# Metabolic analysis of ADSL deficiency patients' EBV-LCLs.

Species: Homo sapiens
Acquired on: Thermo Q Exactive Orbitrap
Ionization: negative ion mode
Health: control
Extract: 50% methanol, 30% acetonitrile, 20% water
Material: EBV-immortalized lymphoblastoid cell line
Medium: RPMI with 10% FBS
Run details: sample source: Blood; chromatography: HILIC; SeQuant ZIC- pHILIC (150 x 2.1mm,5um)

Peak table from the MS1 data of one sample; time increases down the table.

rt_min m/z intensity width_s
12.33 292.907 1.2e5 23
12.33 543.031 1.2e5 6
12.33 316.910 1.1e5 16
12.33 296.870 1.0e5 11
12.33 406.035 1.0e5 22
12.33 78.952 6.7e4 30
12.33 218.933 6.3e4 20
12.35 96.981 5.1e5 10
12.35 178.940 4.7e5 27
12.35 175.947 4.1e5 35
12.35 146.046 2.8e5 48
12.35 96.944 2.7e5 13
12.35 234.914 2.3e5 35
12.35 272.924 1.8e5 15
12.35 392.905 1.4e5 18
12.35 436.828 1.3e5 9
12.35 335.880 1.2e5 26
12.35 172.142 1.1e5 14
12.35 177.940 1.1e5 10
12.37 176.944 4.1e5 23
12.37 608.837 4.0e5 38
12.37 534.805 3.2e5 28
12.37 256.910 2.1e5 19
12.37 176.928 2.0e5 15
12.37 141.092 1.5e5 8
12.37 145.123 1.4e5 235
12.37 365.858 1.1e5 9
12.37 205.160 6.8e4 10
12.39 180.952 6.2e5 50
12.39 352.891 2.6e5 23
12.39 535.037 2.4e5 8
12.39 706.814 2.2e5 23
12.39 276.895 2.0e5 25
12.39 804.791 1.7e5 5
12.39 364.945 1.6e5 14
12.39 298.047 1.2e5 8
12.39 335.102 9.8e4 8
12.41 323.029 1.1e5 19
12.41 315.880 9.4e4 10
12.43 115.004 6.2e5 10
12.43 241.012 1.9e5 11
12.43 171.848 1.9e5 15
12.43 338.989 1.7e5 9
12.43 96.987 1.4e5 8
12.45 176.951 1.7e5 15
12.45 199.098 8.3e4 11
12.47 782.983 1.1e5 11
12.47 169.066 9.9e4 8
12.47 129.039 9.4e4 6
12.47 164.035 7.3e4 25
12.49 129.092 6.8e5 63
12.49 289.033 6.0e5 10
12.49 402.995 4.0e5 10
12.49 252.924 2.7e5 43
12.49 387.011 1.6e5 9
12.49 98.967 1.5e5 5
12.49 175.061 1.2e5 9
12.49 164.957 1.1e5 8
12.51 587.031 3.5e5 10
12.51 167.852 3.2e5 207
12.51 663.026 2.8e5 9
12.51 685.008 2.5e5 9
12.51 125.900 1.8e5 31
12.51 93.019 1.0e5 9
12.51 421.006 9.2e4 7
12.51 185.902 6.9e4 33
12.53 96.979 5.8e5 6
12.53 194.976 1.5e5 4
12.53 294.906 8.1e4 25
12.53 124.002 7.7e4 18
12.56 154.087 1.4e5 272
12.56 143.035 1.3e5 146
12.56 100.004 7.8e4 11
12.58 289.116 3.5e5 10
12.58 387.093 1.1e5 5
12.58 173.057 9.6e4 11
12.58 624.802 7.4e4 8
12.60 175.036 2.2e5 10
12.60 176.944 2.2e5 5
12.60 132.030 2.1e5 11
12.60 96.981 1.9e5 8
12.60 196.929 1.3e5 24
12.60 421.066 1.1e5 16
12.60 177.040 8.7e4 5
12.60 120.046 6.6e4 8
12.62 136.962 7.9e5 25
12.62 434.865 2.7e5 52
12.62 185.118 1.2e5 5
12.62 88.004 1.1e5 47
12.62 717.804 8.7e4 6
12.62 619.827 6.7e4 11
12.62 332.891 6.1e4 28
12.64 184.002 1.5e5 10
12.64 826.772 8.0e4 14
12.64 196.098 7.3e4 313
12.64 680.789 7.1e4 10
12.64 144.030 7.1e4 18
12.64 85.013 6.1e4 9
12.64 642.792 5.7e4 6
12.66 90.971 7.6e5 15
12.66 362.051 5.9e5 11
12.66 142.051 3.4e5 355
12.66 227.202 1.3e5 61
12.68 294.872 9.8e4 19
12.68 125.061 5.9e4 11
12.70 96.973 4.7e5 18
12.70 630.819 3.2e5 31
12.70 532.842 3.2e5 47
12.70 750.777 1.1e5 9
12.70 205.160 8.9e4 10
12.70 631.801 8.2e4 11
12.70 679.807 6.5e4 11
12.70 269.213 6.4e4 18
12.70 574.798 6.4e4 8
12.70 691.779 6.1e4 9
12.72 96.980 3.7e5 15
12.72 75.009 2.1e5 307
12.72 652.801 2.1e5 18
12.72 319.044 1.7e5 14
12.72 185.155 1.7e5 155
12.72 728.796 1.6e5 28
12.72 122.025 1.2e5 68
12.72 221.118 1.2e5 63
12.72 219.164 9.6e4 25
12.72 149.009 9.4e4 14
12.72 249.171 8.4e4 8
12.72 113.036 7.6e4 44
12.72 103.059 6.4e4 16
12.72 641.810 5.6e4 11
12.74 752.743 6.7e4 6
12.74 182.997 6.1e4 13
12.74 149.061 6.1e4 13
12.74 581.831 5.9e4 10
12.77 234.158 1.5e5 327
12.77 199.134 9.6e4 324
12.77 95.025 9.2e4 256
12.77 196.933 8.0e4 23
12.77 102.020 6.6e4 61
12.77 118.999 6.1e4 11
12.77 72.009 5.8e4 55
12.79 90.971 8.2e5 5
12.79 259.022 7.8e5 9
12.79 103.999 5.9e5 131
12.81 102.056 8.2e5 5
12.81 98.956 3.2e5 35
12.81 357.000 2.1e5 10
12.81 241.217 7.3e4 21
12.81 111.045 7.2e4 61
12.81 674.783 6.7e4 19
12.81 172.992 5.6e4 11
12.83 123.057 6.5e4 25
12.83 94.993 5.9e4 9
12.83 183.077 5.4e4 21
12.85 500.973 2.4e5 13
12.85 275.089 2.0e5 9
12.85 554.824 1.6e5 24
12.85 180.981 1.0e5 23
12.85 309.507 9.3e4 9
12.85 323.029 7.1e4 14
12.85 215.002 6.0e4 23
12.85 338.067 5.8e4 19
12.87 178.884 5.5e5 26
12.87 194.900 4.6e5 28
12.87 298.963 3.3e5 36
12.87 480.983 1.4e5 13
12.87 742.070 1.4e5 8
12.87 198.992 1.0e5 30
12.87 424.978 9.0e4 11
12.87 223.028 9.0e4 47
12.87 303.084 7.3e4 9
12.87 179.884 6.6e4 11
12.87 170.090 6.3e4 8
12.87 194.928 5.9e4 11
12.89 216.981 2.7e5 95
12.89 199.007 1.8e5 48
12.89 456.847 1.1e5 35
12.89 354.839 7.6e4 20
12.89 92.026 6.0e4 16
12.89 127.015 5.6e4 30
12.91 131.071 9.9e4 305
12.91 150.971 8.3e4 9
12.91 386.980 6.6e4 6
12.91 214.071 5.8e4 10
12.93 282.963 3.1e5 23
12.93 211.134 1.0e5 322
12.93 284.911 9.1e4 27
12.93 141.019 7.8e4 71
12.93 220.976 7.5e4 49
12.93 176.944 5.9e4 10
12.95 170.997 6.7e5 60
12.95 576.806 1.2e5 10
12.95 167.058 8.1e4 25
12.95 180.067 6.3e4 42
12.95 137.001 5.9e4 11
12.95 95.976 5.5e4 16
12.97 128.035 5.3e5 85
12.97 123.902 5.2e5 52
12.97 140.986 7.9e4 24
12.97 141.056 6.8e4 76
12.97 349.055 6.6e4 9
